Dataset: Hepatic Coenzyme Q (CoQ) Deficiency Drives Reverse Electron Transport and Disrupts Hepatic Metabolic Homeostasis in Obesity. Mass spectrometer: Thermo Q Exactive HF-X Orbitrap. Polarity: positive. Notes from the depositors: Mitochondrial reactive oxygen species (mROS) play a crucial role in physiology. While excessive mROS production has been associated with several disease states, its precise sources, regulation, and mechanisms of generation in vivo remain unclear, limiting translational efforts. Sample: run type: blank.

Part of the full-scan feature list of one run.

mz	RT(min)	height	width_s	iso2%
297.991	5.23	2.8e5	78	-
199.039	5.23	2.1e5	116	-
124.025	5.23	1.2e5	97	-
199.999	5.23	1.2e5	105	-
112.979	5.23	1.2e5	114	-
255.981	5.23	1.0e5	90	-
298.953	5.23	1.0e5	45	-
241.153	5.23	7.1e4	33	-
338.968	5.25	3.5e5	81	-
158.997	5.25	2.8e5	93	-
201.027	5.25	9.3e4	91	-
142.035	5.25	6.4e4	116	-
204.123	5.25	5.2e4	5	-
456.942	5.25	4.5e4	47	-
172.944	5.25	4.3e4	94	-
142.006	5.25	4.2e4	109	-
98.976	5.28	1.5e6	110	-
141.998	5.28	7.3e4	112	-
184.972	5.28	5.2e4	65	-
117.066	5.28	4.9e4	10	-
281.952	5.28	4.2e4	67	-
199.002	5.30	3.3e5	23	-
296.957	5.30	1.3e5	92	-
189.053	5.30	1.0e5	93	-
426.988	5.30	9.5e4	78	-
316.002	5.30	5.8e4	55	-
173.079	5.32	3.1e6	234	-
182.032	5.32	2.9e5	63	-
263.985	5.32	1.1e5	105	-
362.929	5.32	9.6e4	96	-
274.975	5.32	8.1e4	78	-
187.999	5.32	5.4e4	106	-
444.932	5.32	4.6e4	89	-
213.970	5.32	4.3e4	92	-
214.954	5.34	6.9e4	89	-
263.977	5.34	5.2e4	83	-
378.960	5.36	7.7e4	90	-
200.023	5.45	1.3e6	94	-
141.005	5.45	4.4e5	110	-
74.097	5.45	2.2e5	37	-
139.988	5.45	5.4e4	104	-
165.051	5.49	2.1e5	113	-
158.973	5.49	1.4e5	109	-
116.986	5.51	8.8e4	115	-
278.956	5.51	4.4e4	86	-
368.946	5.53	6.4e4	121	-
177.007	5.60	2.0e5	46	-
106.087	5.62	1.3e5	7	-
402.922	5.62	4.5e4	98	-
158.013	5.71	1.6e6	118	1
286.918	5.75	4.7e4	77	-
90.092	5.78	1.5e5	9	-
159.970	5.82	9.0e4	105	-
386.890	5.82	5.6e4	97	-
137.108	5.86	1.8e5	54	-
179.995	5.86	7.3e4	114	-
199.001	5.88	3.2e5	59	-
157.975	5.88	2.1e5	106	-
218.034	5.92	3.0e5	96	-
177.007	5.92	1.9e5	17	-
137.108	5.92	1.8e5	28	-
194.118	5.92	1.6e5	48	-
138.968	5.95	2.7e5	113	-
182.032	5.95	2.5e5	50	-
131.962	5.95	1.6e5	61	-
162.969	5.95	7.1e4	87	-
175.986	5.95	5.5e4	106	-
241.050	5.95	5.4e4	94	-
278.908	5.97	4.9e4	93	-
320.919	5.99	7.3e4	96	-
140.997	6.04	6.4e4	90	-
176.023	6.06	5.9e4	118	-
181.974	6.10	6.0e4	86	-
96.958	6.15	7.2e4	173	-
280.926	6.15	4.9e4	90	-
132.077	6.21	6.9e5	5	-
129.103	6.28	1.3e5	83	-
244.932	6.32	2.0e5	147	-
198.989	6.34	3.2e5	28	-
237.911	6.41	1.6e5	166	-
265.887	6.41	4.4e4	63	-
162.113	6.43	1.5e5	6	-
344.880	6.43	4.9e4	98	-
200.997	6.45	1.4e5	8	-
326.935	6.49	7.6e4	131	-
350.897	6.49	5.9e4	244	-
233.915	6.51	7.6e5	176	-
131.962	6.51	1.9e5	22	-
310.904	6.51	1.1e5	249	-
123.965	6.54	2.6e5	173	-
235.913	6.58	6.6e5	178	-
174.082	6.67	1.8e5	163	-
187.012	6.69	5.4e4	163	-
194.118	6.74	1.7e5	49	-
88.076	6.76	5.6e5	29	-
152.071	6.76	1.3e5	66	-
194.118	6.85	1.8e5	15	-
104.071	6.88	1.1e5	54	-
318.900	6.88	5.8e4	121	-
234.918	6.90	2.9e5	380	-
274.910	6.90	1.4e5	132	-
340.882	6.90	5.5e4	125	-
188.007	6.92	3.6e5	601	-
177.139	6.92	1.2e5	136	-
124.087	6.99	5.5e4	16	-
324.846	7.04	4.4e4	80	-
205.086	7.06	1.7e5	201	-
194.118	7.06	1.7e5	10	-
152.100	7.06	1.2e5	520	-
162.993	7.06	4.9e4	148	-
168.946	7.08	1.7e5	378	-
274.942	7.08	1.1e5	144	-
212.897	7.08	6.8e4	151	-
124.087	7.13	5.3e4	12	-
115.095	7.17	1.9e5	44	-
186.009	7.20	8.3e5	597	-
124.087	7.31	5.9e4	7	-
276.940	7.52	9.1e4	148	-
124.087	7.68	6.1e4	76	-
279.155	7.75	4.3e4	8	-
374.858	7.79	4.4e4	205	-
162.009	8.11	8.6e4	85	-
191.155	8.13	5.3e4	539	-
202.922	8.25	1.8e5	714	-
129.053	8.27	7.1e4	146	-
194.118	8.42	1.7e5	19	-
115.095	8.47	1.9e5	54	-
138.968	8.51	1.7e5	43	-
344.985	8.51	5.6e4	53	-
129.103	8.65	3.5e5	73	-
320.918	8.65	4.6e4	58	-
158.997	8.69	1.4e5	52	-
296.957	8.71	4.5e4	52	-
338.968	8.73	4.4e4	49	-
194.118	8.75	1.7e5	8	-
218.034	8.75	1.7e5	53	-
201.027	8.75	4.8e4	50	-
177.007	8.78	1.2e5	53	-
156.113	8.78	4.3e4	80	-
194.118	8.89	1.8e5	6	-
200.023	8.91	7.1e5	56	-
124.087	9.01	5.5e4	35	-
121.967	9.04	7.4e5	51	48
152.071	9.04	1.5e5	582	-
113.108	9.04	8.1e4	795	-
88.076	9.10	6.9e5	214	-
164.921	9.15	1.4e5	14	-
142.939	9.17	8.8e4	11	-
204.913	9.17	4.5e4	17	-
194.118	9.27	1.6e5	31	-
168.123	9.33	2.5e5	700	-
124.087	9.35	6.1e4	21	-
184.889	9.40	4.4e4	19	-
115.095	9.42	2.3e5	81	-
413.267	9.51	6.9e4	206	-
265.116	9.51	6.6e4	385	-
194.118	9.54	1.5e5	18	-
74.097	9.72	2.6e5	413	-
194.118	9.78	1.3e5	34	-
121.967	9.85	4.6e5	13	-
121.967	9.94	4.3e5	7	-
124.087	9.96	5.9e4	26	-
124.087	10.05	6.5e4	10	-
335.126	10.12	8.0e4	234	-
121.967	10.22	4.6e5	37	-
124.087	10.22	5.8e4	17	-
97.992	10.24	1.7e5	158	-
225.208	10.28	3.9e5	457	-
192.102	10.35	6.3e4	301	-
226.211	10.45	5.7e4	326	-
194.118	10.47	1.3e5	22	-
393.298	10.49	7.6e4	213	-
194.118	10.72	1.4e5	39	-
124.087	10.86	6.0e4	34	-
121.967	10.92	5.0e5	76	-
124.087	11.14	6.1e4	12	-
124.087	11.27	5.6e4	9	-
180.979	11.37	2.0e5	69	-
194.118	11.41	1.3e5	14	-
240.056	11.43	7.8e4	426	-
134.090	11.52	4.8e4	416	-
256.070	11.66	8.9e4	422	-
180.979	11.73	2.0e5	23	-
164.007	11.75	4.2e4	118	-
194.118	11.82	1.4e5	19	-
124.087	11.82	6.5e4	54	-
254.072	11.84	2.0e5	416	-
121.967	11.95	4.8e5	6	-
162.009	12.06	7.2e4	145	-
121.967	12.08	5.2e5	8	-
121.967	12.22	4.6e5	15	-
130.159	12.22	8.9e4	232	-
194.118	12.24	1.4e5	19	-
180.979	12.35	2.6e5	27	-
156.981	12.53	4.3e4	150	-
180.979	12.62	3.5e5	16	-
178.123	12.62	1.7e5	211	-
124.087	12.62	6.2e4	25	-
121.967	12.77	6.7e5	43	-
115.095	12.81	2.6e5	298	-
145.980	12.81	7.8e4	32	-
144.982	12.83	9.6e6	359	46
103.956	12.83	1.9e6	123	48
133.960	12.83	1.2e5	34	-
147.978	12.83	5.1e4	14	-
131.962	12.86	2.4e5	69	-
156.077	12.86	4.6e4	120	-
165.139	12.88	6.1e4	544	-
74.097	12.90	3.0e5	86	-
194.118	12.90	1.8e5	58	-
124.087	13.03	6.2e4	12	-
175.119	13.10	1.5e5	71	-
330.137	13.12	4.5e4	586	-
289.072	13.15	5.2e4	356	-
194.118	13.30	1.5e5	34	-
381.298	13.33	6.2e4	147	-
121.967	13.39	5.5e5	47	-
124.087	13.60	5.7e4	25	-
121.967	13.96	6.1e5	9	-
210.899	14.03	8.8e4	146	-
121.967	14.05	6.4e5	18	-
124.087	14.14	6.9e4	40	-
288.088	14.21	7.8e4	570	-
124.087	14.47	6.4e4	35	-
121.967	14.51	5.1e5	16	-
138.968	14.56	1.7e5	28	-
204.940	14.58	1.6e5	223	-
121.967	14.74	4.9e5	13	-
121.967	14.88	5.2e5	17	-
124.087	14.94	6.6e4	10	-
162.929	14.99	1.3e5	375	-
162.009	15.03	7.7e4	100	-
324.846	15.05	4.5e4	105	-
344.880	15.18	4.3e4	116	-
124.087	15.20	6.0e4	9	-
97.992	15.22	4.8e5	130	-
139.018	15.22	1.4e5	121	-
90.527	15.24	6.0e4	110	-
96.958	15.33	1.3e5	131	-
138.968	15.35	2.1e5	52	-
296.957	15.40	8.3e4	24	-
255.981	15.40	8.2e4	17	-
263.911	15.40	4.3e4	39	-
142.035	15.42	8.0e4	121	-
214.954	15.42	7.3e4	17	-
154.005	15.42	4.7e4	37	-
181.029	15.45	3.7e6	100	1
98.976	15.45	2.3e6	31	1
180.979	15.45	5.4e5	36	-
177.007	15.45	3.0e5	21	-
143.995	15.45	2.5e5	25	-
116.986	15.45	1.6e5	23	-
172.944	15.45	1.3e5	22	-
198.989	15.45	1.2e5	29	-
176.023	15.45	9.2e4	197	-
222.005	15.45	7.4e4	68	-
297.991	15.45	6.7e4	16	-
280.926	15.45	6.4e4	22	-
256.965	15.45	5.9e4	15	-
257.960	15.45	5.2e4	19	-
102.969	15.45	5.2e4	28	-
279.942	15.45	4.7e4	50	-
162.006	15.45	4.6e4	31	-
140.999	15.45	4.2e4	38	-
140.002	15.47	1.1e7	51	1
158.013	15.47	2.0e6	98	-
200.023	15.47	1.7e6	20	-
121.967	15.47	5.2e5	47	-
218.034	15.47	3.3e5	21	-
165.051	15.47	2.2e5	121	-
199.039	15.47	1.9e5	86	-
124.025	15.47	1.4e5	106	21
213.970	15.47	1.2e5	20	-
112.979	15.47	1.2e5	47	-
185.022	15.47	1.0e5	40	-
171.960	15.47	1.0e5	32	-
320.919	15.47	8.7e4	77	-
278.908	15.47	7.1e4	98	-
259.939	15.47	4.2e4	15	-
158.997	15.49	4.7e5	17	-
130.933	15.49	1.7e5	20	-
338.968	15.49	8.0e4	19	-
158.973	15.49	6.8e4	31	-
238.915	15.49	6.6e4	53	-
362.929	15.49	6.5e4	38	-
184.046	15.49	6.1e4	12	-
236.898	15.49	4.4e4	112	-
140.997	15.51	1.5e5	90	-
219.018	15.51	4.6e4	12	-
122.082	15.53	9.7e5	555	-
337.143	15.53	6.5e4	81	-
156.962	15.56	7.2e4	103	-
120.012	15.56	6.0e4	70	-
501.199	15.56	5.0e4	32	-
223.097	15.56	4.8e4	139	-
128.071	15.56	4.5e4	145	-
223.046	15.58	1.2e5	71	-
222.113	15.58	1.1e5	613	-
118.087	15.58	8.6e4	94	-
150.027	15.58	8.3e4	176	-
89.080	15.58	4.6e4	367	-
194.118	15.62	2.3e5	243	-
104.071	15.65	2.1e5	212	-
123.085	15.65	4.4e4	343	-
243.134	15.67	4.8e4	66	-
172.097	15.67	4.2e4	165	-
430.162	15.69	1.1e5	147	-
282.048	15.69	5.0e4	127	-
237.164	15.71	5.4e4	158	-
100.076	15.80	4.7e4	175	-
263.038	15.85	2.9e5	140	-
359.125	15.85	1.9e5	384	-
206.090	15.85	4.9e4	177	-
197.989	15.87	8.3e4	140	-
130.967	15.89	6.2e4	193	-
224.095	15.89	5.2e4	342	-
281.049	15.93	5.1e5	146	-
239.002	16.04	1.9e6	149	-
174.973	16.06	8.3e4	140	-
220.991	16.11	8.5e4	142	-
240.005	16.22	6.6e4	145	-
359.026	16.24	8.6e4	152	-
259.061	16.24	4.4e4	171	-
131.086	16.26	5.4e4	245	-
124.087	16.32	8.3e4	113	-
240.001	16.34	1.8e5	145	-
199.009	16.34	1.2e5	140	-
195.088	16.37	6.1e4	157	-
88.076	16.39	9.2e5	451	-
161.024	16.43	7.2e4	140	-
240.998	16.46	1.4e5	145	-
89.072	16.48	4.2e4	397	-
74.097	16.53	3.3e5	340	-
74.061	16.61	7.2e4	339	-
115.095	16.74	3.4e5	203	-
123.056	16.74	2.3e5	165	-
119.086	16.92	4.3e4	167	-
72.082	16.99	5.5e4	94	-
100.113	17.48	4.7e5	739	-
274.932	17.52	9.2e4	123	-
254.976	17.57	8.0e4	148	-
163.076	17.67	6.2e4	170	-
205.086	17.70	3.5e5	337	-
231.066	17.70	1.1e5	160	-
263.056	17.70	8.8e4	170	-
247.227	17.70	5.1e4	108	-
316.979	17.72	2.0e5	139	-
91.055	17.72	8.5e4	154	-
171.138	17.72	7.0e4	125	-
420.332	17.72	6.6e4	17	-
149.060	17.72	5.9e4	159	-
352.909	17.72	5.5e4	111	-
381.298	17.74	2.5e5	11	-
313.144	17.74	2.1e5	28	-
229.051	17.74	1.7e5	159	-
335.126	17.74	8.0e4	101	-
151.123	17.76	1.8e5	158	-
371.316	17.79	3.5e5	12	-
391.284	17.79	3.1e5	12	-
413.266	17.79	2.3e5	12	-
393.298	17.79	1.7e5	13	-
388.342	17.79	4.7e4	11	-
124.087	17.81	7.9e4	62	-
338.342	17.81	4.3e4	10	-
136.074	17.83	8.5e4	154	-
301.141	17.85	1.6e5	171	-
419.316	17.85	4.7e4	12	-
441.298	17.85	4.4e4	12	-
261.077	17.90	4.8e4	178	-
358.368	17.95	1.9e5	15	-
129.053	17.97	4.9e4	159	-
120.081	18.01	1.5e5	75	-
192.102	18.03	6.1e4	552	-
386.125	18.03	6.1e4	398	-
128.107	18.03	5.5e4	470	-
121.966	18.21	3.5e5	7	-
256.300	18.23	1.8e5	24	-
137.108	18.27	3.2e5	787	-
205.170	18.27	5.5e4	43	-
165.139	18.30	7.2e4	86	-
177.139	18.34	1.7e5	79	-
191.155	18.34	9.7e4	135	-
242.973	18.43	4.8e4	97	-
647.559	18.56	5.8e4	31	-
123.965	18.63	2.8e5	159	-
229.034	18.68	4.2e4	67	-
210.899	18.70	1.4e5	81	-
212.897	18.77	1.2e5	70	-
121.967	18.79	5.7e5	59	-
235.913	18.83	1.3e6	81	-
237.912	18.86	2.5e5	72	-
240.056	18.86	1.0e5	105	-
187.012	18.86	6.4e4	94	-
254.072	18.88	2.7e5	108	-
151.123	18.88	1.7e5	75	-
188.007	18.90	4.8e5	92	-
274.942	18.90	3.9e5	69	-
324.846	18.90	1.9e5	59	-
322.848	18.90	1.6e5	58	-
147.984	18.90	1.3e5	34	-
